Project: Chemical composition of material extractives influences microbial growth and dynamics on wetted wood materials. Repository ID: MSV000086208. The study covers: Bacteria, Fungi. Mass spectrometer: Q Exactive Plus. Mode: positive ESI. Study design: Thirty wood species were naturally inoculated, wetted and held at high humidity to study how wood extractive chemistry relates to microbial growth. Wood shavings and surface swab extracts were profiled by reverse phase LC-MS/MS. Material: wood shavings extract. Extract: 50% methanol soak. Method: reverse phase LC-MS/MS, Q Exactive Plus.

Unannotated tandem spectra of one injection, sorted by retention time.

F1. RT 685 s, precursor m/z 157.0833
57.064 : 2.7
59.049 : 2.9
75.026 : 23.6
102.091 : 27.6
115.964 : 24.0
157.083 : 100.0

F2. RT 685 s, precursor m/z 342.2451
59.909 : 5.9
75.026 : 100.0
95.085 : 11.9
117.073 : 9.6
191.101 : 8.5
281.118 : 11.1
301.141 : 56.6
307.261 : 12.0

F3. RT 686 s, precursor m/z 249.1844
118.077 : 15.0
133.101 : 3.2
150.067 : 4.8
161.045 : 4.4
161.096 : 100.0
162.099 : 5.0
176.119 : 4.1
235.021 : 34.4

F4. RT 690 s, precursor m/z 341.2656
72.100 : 4.3
75.026 : 34.5
81.069 : 5.5
110.903 : 4.7
117.073 : 7.4
161.096 : 6.1
178.066 : 4.8
301.141 : 26.0
322.325 : 5.5
323.315 : 5.9
341.265 : 100.0

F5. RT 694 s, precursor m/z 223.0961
96.972 : 2.1
97.969 : 2.6
113.964 : 10.0
137.964 : 26.2
138.972 : 7.0
140.179 : 2.2
140.962 : 2.8
141.936 : 2.7
141.959 : 8.6
149.023 : 100.0
150.026 : 3.0
155.975 : 4.2
159.946 : 10.9
177.054 : 4.0
182.962 : 10.7

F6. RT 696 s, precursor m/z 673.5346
75.026 : 100.0
93.037 : 6.8
117.073 : 33.0
286.219 : 19.3
304.230 : 11.0
328.266 : 8.0

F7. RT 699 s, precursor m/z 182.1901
54.985 : 2.0
95.049 : 5.2
98.984 : 10.3
100.956 : 11.7
113.011 : 2.5
113.963 : 12.9
118.967 : 3.2
123.043 : 4.0
123.080 : 4.4
128.964 : 2.6
141.958 : 2.8
141.983 : 4.5
142.042 : 3.3
182.190 : 100.0

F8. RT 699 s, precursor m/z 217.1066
55.054 : 4.6
83.049 : 18.6
111.044 : 35.7
113.848 : 5.2
135.926 : 5.0
155.070 : 100.0
173.081 : 77.8
174.085 : 6.1
176.942 : 4.2
199.097 : 6.1
217.105 : 99.1

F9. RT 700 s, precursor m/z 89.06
70.065 : 64.4
72.044 : 100.0
72.081 : 28.4
89.059 : 30.7

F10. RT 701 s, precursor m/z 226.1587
74.937 : 2.8
98.961 : 6.7
99.969 : 16.7
109.945 : 2.6
114.956 : 17.9
115.964 : 11.1
117.979 : 6.1
139.987 : 3.8
140.047 : 4.2
143.959 : 26.4
181.050 : 13.0
186.221 : 39.2
209.080 : 6.2
226.159 : 100.0

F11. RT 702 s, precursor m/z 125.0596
57.033 : 81.9
68.006 : 85.3
83.060 : 100.0
125.060 : 93.5

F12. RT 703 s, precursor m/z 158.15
57.070 : 1.6
73.064 : 1.7
75.026 : 18.9
75.083 : 1.5
81.033 : 2.8
102.091 : 24.4
158.154 : 100.0

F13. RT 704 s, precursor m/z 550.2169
73.047 : 13.9
149.045 : 38.4
151.039 : 2.3
161.066 : 2.4
166.055 : 2.2
167.056 : 4.3
201.778 : 2.0
209.012 : 11.4
215.082 : 2.0
221.084 : 100.0
221.105 : 3.8
222.085 : 10.2
225.042 : 35.3
226.044 : 2.4
227.022 : 11.1
239.094 : 23.0
240.096 : 2.2
281.051 : 18.4
295.103 : 3.2
299.062 : 11.4
522.357 : 2.3

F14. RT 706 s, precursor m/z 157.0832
75.026 : 27.3
102.091 : 36.9
103.062 : 3.1
115.964 : 13.3
116.070 : 4.7
157.084 : 100.0

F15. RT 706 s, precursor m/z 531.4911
65.041 : 3.0
67.977 : 2.8
75.026 : 15.4
98.103 : 3.4
110.102 : 3.5
117.073 : 3.8
153.060 : 3.5
186.221 : 100.0
197.081 : 15.6
251.237 : 3.8
286.220 : 6.9
371.221 : 4.5
429.877 : 4.4

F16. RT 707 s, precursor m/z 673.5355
75.026 : 100.0
89.041 : 2.2
93.037 : 5.9
117.073 : 30.0
286.220 : 18.3
304.229 : 8.4
328.267 : 9.0

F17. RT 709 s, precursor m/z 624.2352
73.047 : 13.5
149.045 : 36.5
167.055 : 4.7
209.012 : 13.5
212.049 : 3.0
221.084 : 100.0
222.084 : 7.2
225.043 : 52.4
227.022 : 13.3
239.095 : 25.3
281.051 : 21.1
295.103 : 7.0
299.063 : 10.9
558.211 : 3.5
611.350 : 3.0

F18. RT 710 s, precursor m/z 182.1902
51.900 : 2.3
95.049 : 6.7
97.968 : 3.0
98.961 : 3.7
98.984 : 14.3
100.956 : 6.1
113.963 : 5.7
123.044 : 4.8
123.080 : 3.7
141.958 : 4.2
141.983 : 4.6
142.042 : 3.6
182.190 : 100.0

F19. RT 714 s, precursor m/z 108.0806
57.738 : 2.8
59.273 : 3.1
64.809 : 2.6
81.033 : 16.0
93.057 : 4.0
108.081 : 100.0

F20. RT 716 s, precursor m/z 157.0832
57.070 : 3.2
75.026 : 36.0
97.064 : 3.4
102.091 : 33.7
115.964 : 5.6
117.072 : 2.5
157.083 : 100.0

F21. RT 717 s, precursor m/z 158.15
57.070 : 1.5
75.026 : 26.6
81.033 : 1.5
83.993 : 1.7
102.091 : 27.5
117.959 : 3.9
122.069 : 1.5
158.154 : 100.0

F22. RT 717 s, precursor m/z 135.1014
73.065 : 100.0
74.068 : 4.2
89.060 : 23.2
117.091 : 2.6

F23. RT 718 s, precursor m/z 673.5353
75.026 : 100.0
76.025 : 2.3
89.041 : 2.4
93.037 : 6.0
117.073 : 31.6
286.219 : 19.9
287.223 : 2.2
304.230 : 8.9
328.265 : 8.9

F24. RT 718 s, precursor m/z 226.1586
57.070 : 7.4
71.972 : 4.0
74.937 : 4.5
98.962 : 6.1
99.969 : 35.1
114.956 : 34.1
115.964 : 11.9
117.979 : 19.9
127.975 : 5.1
139.988 : 8.3
140.047 : 9.4
143.959 : 34.1
155.070 : 18.6
181.029 : 4.4
181.050 : 22.9
186.221 : 100.0
196.174 : 5.9
226.159 : 83.5

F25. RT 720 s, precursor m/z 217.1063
83.049 : 6.3
101.059 : 4.6
111.044 : 22.5
155.070 : 41.1
173.080 : 44.8
217.105 : 100.0

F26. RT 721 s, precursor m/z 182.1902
81.070 : 1.5
94.878 : 1.7
98.984 : 12.1
100.956 : 2.7
113.963 : 7.5
123.080 : 2.5
124.940 : 2.0
128.987 : 1.9
132.010 : 2.4
139.988 : 1.9
141.958 : 2.0
141.983 : 2.0
142.042 : 3.1
149.825 : 1.7
182.190 : 100.0

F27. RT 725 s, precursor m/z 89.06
62.888 : 20.7
70.065 : 95.1
72.044 : 100.0
72.081 : 23.0

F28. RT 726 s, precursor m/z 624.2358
73.047 : 13.2
144.004 : 2.7
149.045 : 45.1
207.033 : 3.6
209.012 : 17.9
220.008 : 3.0
221.084 : 100.0
225.042 : 52.4
227.022 : 15.9
239.095 : 23.6
281.050 : 19.6
295.102 : 4.8
299.061 : 13.9
440.524 : 3.0
466.136 : 3.2
525.457 : 3.0

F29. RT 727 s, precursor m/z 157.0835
50.065 : 2.0
51.037 : 1.9
75.026 : 5.1
102.091 : 29.0
115.964 : 4.0
157.083 : 100.0

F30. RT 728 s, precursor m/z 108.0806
81.033 : 15.6
93.057 : 18.9
108.081 : 100.0

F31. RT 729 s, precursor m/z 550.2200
73.047 : 12.2
149.045 : 39.0
167.055 : 5.5
207.033 : 2.5
209.011 : 10.3
210.991 : 2.2
221.084 : 100.0
222.084 : 12.3
225.043 : 37.2
227.023 : 12.9
239.095 : 20.5
281.051 : 19.5
295.103 : 6.1
299.063 : 10.7

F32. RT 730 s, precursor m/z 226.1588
57.070 : 3.9
71.085 : 2.9
88.931 : 3.1
98.961 : 4.3
99.969 : 13.3
114.956 : 16.9
115.964 : 7.8
117.979 : 5.0
139.988 : 7.2
140.046 : 5.6
143.949 : 3.9
143.959 : 20.2
155.070 : 3.7
163.813 : 3.7
178.885 : 3.2
186.221 : 100.0
198.779 : 3.9
209.082 : 4.3
226.159 : 40.6

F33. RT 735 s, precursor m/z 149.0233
53.080 : 3.0
59.049 : 44.0
63.049 : 3.4
73.065 : 79.1
105.954 : 8.3
106.957 : 4.9
121.029 : 7.6
149.023 : 100.0

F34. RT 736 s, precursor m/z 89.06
70.065 : 66.3
72.044 : 100.0
72.080 : 40.3
83.973 : 38.5

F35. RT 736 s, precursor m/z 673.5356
75.026 : 100.0
93.036 : 6.7
117.073 : 33.8
286.219 : 22.6
304.230 : 7.1
328.266 : 8.3

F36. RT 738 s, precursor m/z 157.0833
101.009 : 2.9
102.091 : 19.2
115.964 : 3.3
157.083 : 100.0

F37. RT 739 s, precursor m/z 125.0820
124.087 : 100.0
125.061 : 5.5
125.071 : 14.0
125.082 : 29.7
125.090 : 9.7
125.107 : 13.2

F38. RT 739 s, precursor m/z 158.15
75.026 : 2.5
81.033 : 3.1
93.050 : 1.7
93.970 : 1.5
102.091 : 25.8
117.960 : 2.1
158.154 : 100.0

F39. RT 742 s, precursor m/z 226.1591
57.070 : 8.4
71.086 : 3.8
99.969 : 17.1
104.079 : 3.9
114.956 : 9.5
115.964 : 4.4
143.959 : 16.1
186.221 : 100.0
226.159 : 34.8

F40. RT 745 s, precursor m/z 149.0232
59.049 : 61.9
73.065 : 97.0
149.023 : 100.0

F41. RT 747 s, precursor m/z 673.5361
75.026 : 100.0
93.037 : 7.1
117.073 : 30.4
286.219 : 21.4
304.229 : 10.3
328.266 : 9.8

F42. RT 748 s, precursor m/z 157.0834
54.038 : 2.0
60.033 : 2.2
75.026 : 3.3
102.091 : 18.4
115.964 : 6.1
129.840 : 2.9
141.013 : 2.6
157.083 : 100.0

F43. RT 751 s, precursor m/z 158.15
57.070 : 1.7
75.026 : 1.9
80.091 : 1.5
81.033 : 1.8
102.091 : 25.9
146.821 : 1.9
148.173 : 1.7
158.154 : 100.0

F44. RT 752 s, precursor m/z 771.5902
75.026 : 4.9
149.045 : 42.6
167.056 : 4.7
232.191 : 3.1
286.220 : 4.4
328.267 : 11.6
344.788 : 3.3
360.237 : 100.0
361.240 : 6.4
708.605 : 4.0

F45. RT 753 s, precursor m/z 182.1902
98.984 : 5.9
100.957 : 2.9
182.190 : 100.0

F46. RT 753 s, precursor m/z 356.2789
118.078 : 10.2
161.096 : 100.0
176.119 : 35.8
177.091 : 33.6
249.184 : 85.3
250.189 : 9.4

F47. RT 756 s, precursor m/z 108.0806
81.033 : 13.7
86.036 : 3.2
93.057 : 17.5
108.081 : 100.0

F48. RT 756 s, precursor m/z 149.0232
59.049 : 57.6
66.060 : 4.6
73.065 : 95.9
105.034 : 8.8
105.954 : 6.4
149.023 : 100.0

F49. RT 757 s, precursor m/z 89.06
70.065 : 100.0
72.044 : 35.2
72.080 : 36.5
74.105 : 25.3

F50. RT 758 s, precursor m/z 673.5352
75.026 : 100.0
93.037 : 6.7
117.073 : 32.0
286.219 : 18.7
304.230 : 9.9
328.266 : 10.7

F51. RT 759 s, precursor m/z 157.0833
50.197 : 2.6
63.151 : 2.7
74.378 : 3.6
90.205 : 3.2
96.031 : 3.4
102.091 : 14.0
103.715 : 3.0
106.284 : 4.0
125.222 : 3.3
149.624 : 3.4
157.083 : 100.0
